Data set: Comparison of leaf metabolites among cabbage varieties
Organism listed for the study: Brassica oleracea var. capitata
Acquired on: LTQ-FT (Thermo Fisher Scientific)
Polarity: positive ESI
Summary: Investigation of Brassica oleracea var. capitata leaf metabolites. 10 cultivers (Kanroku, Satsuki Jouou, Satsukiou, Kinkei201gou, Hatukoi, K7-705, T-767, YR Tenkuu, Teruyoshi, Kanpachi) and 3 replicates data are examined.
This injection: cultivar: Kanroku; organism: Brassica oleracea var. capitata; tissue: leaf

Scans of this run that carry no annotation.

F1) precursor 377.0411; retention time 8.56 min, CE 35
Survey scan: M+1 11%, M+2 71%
308.005	309
308.990	999

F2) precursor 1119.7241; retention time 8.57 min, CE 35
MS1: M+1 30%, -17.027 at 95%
1092.132	481
1100.933	999

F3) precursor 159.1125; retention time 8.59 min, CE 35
96.997	192
99.084	30
117.060	123
118.127	56
129.128	27
131.099	150
141.058	999
142.140	508
147.153	44
149.974	236

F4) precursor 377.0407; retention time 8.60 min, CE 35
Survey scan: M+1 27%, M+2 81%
307.980	284
308.963	999

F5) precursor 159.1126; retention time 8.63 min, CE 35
72.071	54
85.090	24
97.072	187
102.077	33
113.068	50
114.118	55
115.013	40
118.060	113
131.128	107
141.065	999
142.057	365
149.961	75

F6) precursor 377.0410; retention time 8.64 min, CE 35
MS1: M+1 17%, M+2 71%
307.983	307
308.958	999

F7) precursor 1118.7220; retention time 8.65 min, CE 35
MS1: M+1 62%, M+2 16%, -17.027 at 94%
389.378	999

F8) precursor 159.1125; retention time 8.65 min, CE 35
97.063	228
107.093	26
114.120	45
115.117	80
117.140	129
118.064	70
127.110	22
131.101	127
141.066	999
142.107	452
149.944	187

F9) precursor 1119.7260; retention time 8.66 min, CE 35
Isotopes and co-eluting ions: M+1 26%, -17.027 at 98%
896.647	391
1076.858	999

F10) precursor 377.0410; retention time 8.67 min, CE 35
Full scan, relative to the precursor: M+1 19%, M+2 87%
307.978	307
308.988	999

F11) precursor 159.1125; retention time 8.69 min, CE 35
96.093	25
97.062	126
103.097	49
113.022	54
114.148	74
115.137	101
117.064	115
118.022	87
123.092	22
131.079	86
141.061	999
142.078	407
149.991	84

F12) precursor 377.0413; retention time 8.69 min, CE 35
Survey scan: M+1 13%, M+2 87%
308.050	356
308.996	999

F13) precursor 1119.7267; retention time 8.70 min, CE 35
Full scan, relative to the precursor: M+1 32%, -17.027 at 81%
582.470	617
811.054	999

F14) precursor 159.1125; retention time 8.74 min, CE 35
96.952	175
99.017	43
113.141	49
114.074	73
115.114	80
129.057	35
131.112	107
141.052	999
147.187	44
149.990	89

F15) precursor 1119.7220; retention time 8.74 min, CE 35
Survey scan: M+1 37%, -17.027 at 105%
1092.902	999
1100.557	470

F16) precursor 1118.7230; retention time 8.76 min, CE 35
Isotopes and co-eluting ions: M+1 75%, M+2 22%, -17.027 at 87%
761.659	999

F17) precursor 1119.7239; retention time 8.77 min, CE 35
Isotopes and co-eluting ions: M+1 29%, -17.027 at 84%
603.489	679
1048.544	999
1101.414	476

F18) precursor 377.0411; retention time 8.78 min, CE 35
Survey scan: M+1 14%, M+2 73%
308.054	381
308.986	999

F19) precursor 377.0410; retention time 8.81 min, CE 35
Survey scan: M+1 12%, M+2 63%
308.035	370
308.984	999

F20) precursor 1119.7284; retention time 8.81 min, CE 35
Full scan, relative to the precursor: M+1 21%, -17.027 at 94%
654.292	450
779.490	999
1093.114	769

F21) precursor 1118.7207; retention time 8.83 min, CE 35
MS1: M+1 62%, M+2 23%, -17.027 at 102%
331.502	999

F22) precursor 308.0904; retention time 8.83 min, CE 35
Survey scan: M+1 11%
144.155	37
162.131	263
179.030	999
202.034	28
233.154	169
244.067	76
266.026	47
280.099	84
290.098	72

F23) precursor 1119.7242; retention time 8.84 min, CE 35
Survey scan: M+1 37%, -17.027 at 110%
1008.862	586
1069.729	999
1091.664	710

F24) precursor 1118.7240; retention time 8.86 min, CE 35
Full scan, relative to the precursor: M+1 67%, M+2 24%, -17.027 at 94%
506.974	999

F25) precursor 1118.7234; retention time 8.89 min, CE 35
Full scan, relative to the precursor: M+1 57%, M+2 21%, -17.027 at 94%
1091.721	999

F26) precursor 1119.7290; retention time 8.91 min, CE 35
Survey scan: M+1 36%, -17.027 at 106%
1091.720	999

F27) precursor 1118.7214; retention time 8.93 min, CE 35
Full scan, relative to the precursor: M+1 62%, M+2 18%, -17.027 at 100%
682.316	999

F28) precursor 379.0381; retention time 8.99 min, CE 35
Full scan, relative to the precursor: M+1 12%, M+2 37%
310.077	394
310.976	999

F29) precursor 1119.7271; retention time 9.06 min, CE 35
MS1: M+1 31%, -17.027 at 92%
779.302	796
1031.685	999

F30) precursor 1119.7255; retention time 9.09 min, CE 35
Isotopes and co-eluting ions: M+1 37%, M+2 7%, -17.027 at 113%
875.205	999

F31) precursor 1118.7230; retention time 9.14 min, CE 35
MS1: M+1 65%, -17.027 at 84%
668.523	999

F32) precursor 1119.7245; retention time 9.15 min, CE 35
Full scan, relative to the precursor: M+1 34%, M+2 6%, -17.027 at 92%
1075.422	999

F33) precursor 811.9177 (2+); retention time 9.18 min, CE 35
666.228	83
666.949	36
680.279	359
680.990	156
722.805	79
723.555	53
728.096	42
736.979	999
737.935	95
788.529	169
793.651	71
794.444	48
802.179	47
995.481	34
1065.516	41
1066.466	56
1067.532	25
1164.492	65
1165.539	147
1166.570	62
1222.578	63
1223.580	22

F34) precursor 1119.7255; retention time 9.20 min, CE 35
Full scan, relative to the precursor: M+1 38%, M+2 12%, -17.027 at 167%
963.625	778
1008.350	999

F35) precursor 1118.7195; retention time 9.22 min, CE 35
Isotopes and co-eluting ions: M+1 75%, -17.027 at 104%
440.596	999

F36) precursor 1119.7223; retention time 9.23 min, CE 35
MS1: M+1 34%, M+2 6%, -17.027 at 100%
987.956	999

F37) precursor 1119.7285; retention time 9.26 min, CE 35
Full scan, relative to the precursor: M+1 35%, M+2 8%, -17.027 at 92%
1073.882	999

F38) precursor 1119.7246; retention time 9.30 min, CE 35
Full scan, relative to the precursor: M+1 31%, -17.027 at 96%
459.054	745
893.674	371
1008.952	122
1061.840	999

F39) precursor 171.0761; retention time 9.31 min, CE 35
97.074	42
107.045	38
109.104	37
111.138	41
113.037	49
125.121	101
127.038	46
129.031	70
130.029	200
135.157	104
139.095	282
141.131	44
143.172	73
147.092	25
150.047	158
153.045	999
154.183	120

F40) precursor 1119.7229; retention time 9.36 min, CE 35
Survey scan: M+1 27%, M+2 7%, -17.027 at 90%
794.372	999

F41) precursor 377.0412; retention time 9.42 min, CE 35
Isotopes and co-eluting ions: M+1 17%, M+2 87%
308.064	393
308.999	999

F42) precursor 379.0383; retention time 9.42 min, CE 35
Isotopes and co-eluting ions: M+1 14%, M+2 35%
310.004	305
310.966	999

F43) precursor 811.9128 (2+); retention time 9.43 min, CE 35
666.205	142
667.031	60
680.459	627
681.427	56
723.114	170
728.221	55
736.802	999
737.523	466
788.333	187
789.046	109
793.765	70
794.489	40
802.319	119
995.469	55
1065.575	37
1066.587	80
1067.525	36
1164.560	87
1165.589	203
1166.533	92
1221.711	47
1222.601	75

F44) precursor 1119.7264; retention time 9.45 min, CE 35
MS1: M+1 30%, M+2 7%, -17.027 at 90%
1034.964	999

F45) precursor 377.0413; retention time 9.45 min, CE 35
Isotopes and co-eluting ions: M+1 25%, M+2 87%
307.997	310
308.991	999

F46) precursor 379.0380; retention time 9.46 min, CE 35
309.989	328
310.962	999

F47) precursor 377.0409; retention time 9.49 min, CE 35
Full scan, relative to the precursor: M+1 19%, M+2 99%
307.982	293
308.994	999

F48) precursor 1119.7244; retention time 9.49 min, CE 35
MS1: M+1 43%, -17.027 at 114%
1091.895	999

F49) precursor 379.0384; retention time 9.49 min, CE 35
310.005	309
310.987	999

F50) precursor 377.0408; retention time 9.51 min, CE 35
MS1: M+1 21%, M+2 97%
308.006	309
308.996	999

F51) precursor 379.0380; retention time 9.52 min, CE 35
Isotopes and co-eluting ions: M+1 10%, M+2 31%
309.933	300
310.931	999

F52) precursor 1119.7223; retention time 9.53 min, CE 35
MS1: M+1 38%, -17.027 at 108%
864.607	443
1093.356	999

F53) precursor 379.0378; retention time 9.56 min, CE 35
309.985	320
310.958	999

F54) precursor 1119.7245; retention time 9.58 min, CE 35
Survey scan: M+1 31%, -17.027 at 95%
828.436	999

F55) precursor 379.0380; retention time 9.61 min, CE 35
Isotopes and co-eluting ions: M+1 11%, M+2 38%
310.060	393
310.952	999

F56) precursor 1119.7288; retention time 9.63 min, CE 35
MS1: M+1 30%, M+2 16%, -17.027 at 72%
1008.563	999

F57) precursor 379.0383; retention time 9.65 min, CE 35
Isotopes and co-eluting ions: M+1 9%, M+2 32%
310.009	314
310.980	999

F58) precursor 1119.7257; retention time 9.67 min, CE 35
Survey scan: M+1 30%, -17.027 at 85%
609.431	705
928.187	999

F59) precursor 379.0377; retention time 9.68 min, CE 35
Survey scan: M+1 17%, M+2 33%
309.982	328
310.985	999

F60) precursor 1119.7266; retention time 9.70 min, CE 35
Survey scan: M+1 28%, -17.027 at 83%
894.528	999

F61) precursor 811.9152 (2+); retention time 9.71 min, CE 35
666.273	123
666.922	54
680.281	480
681.037	234
722.858	119
723.647	81
728.221	75
736.771	999
737.503	467
788.589	281
793.739	101
794.598	47
802.138	94
995.526	42
1065.486	51
1066.528	71
1164.481	78
1165.503	201
1166.536	105
1221.732	49
1222.670	71
1223.624	37

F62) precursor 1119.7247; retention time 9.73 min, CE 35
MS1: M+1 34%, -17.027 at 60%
962.442	125
1055.171	999

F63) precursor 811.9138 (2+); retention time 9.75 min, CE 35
666.167	131
666.912	54
680.257	494
681.033	201
722.786	131
723.753	72
728.158	65
736.812	999
737.473	431
788.599	270
793.670	101
794.499	38
802.237	85
995.605	38
1065.588	36
1066.507	73
1067.423	38
1164.734	96
1165.609	179
1166.600	92
1221.605	44
1222.614	75
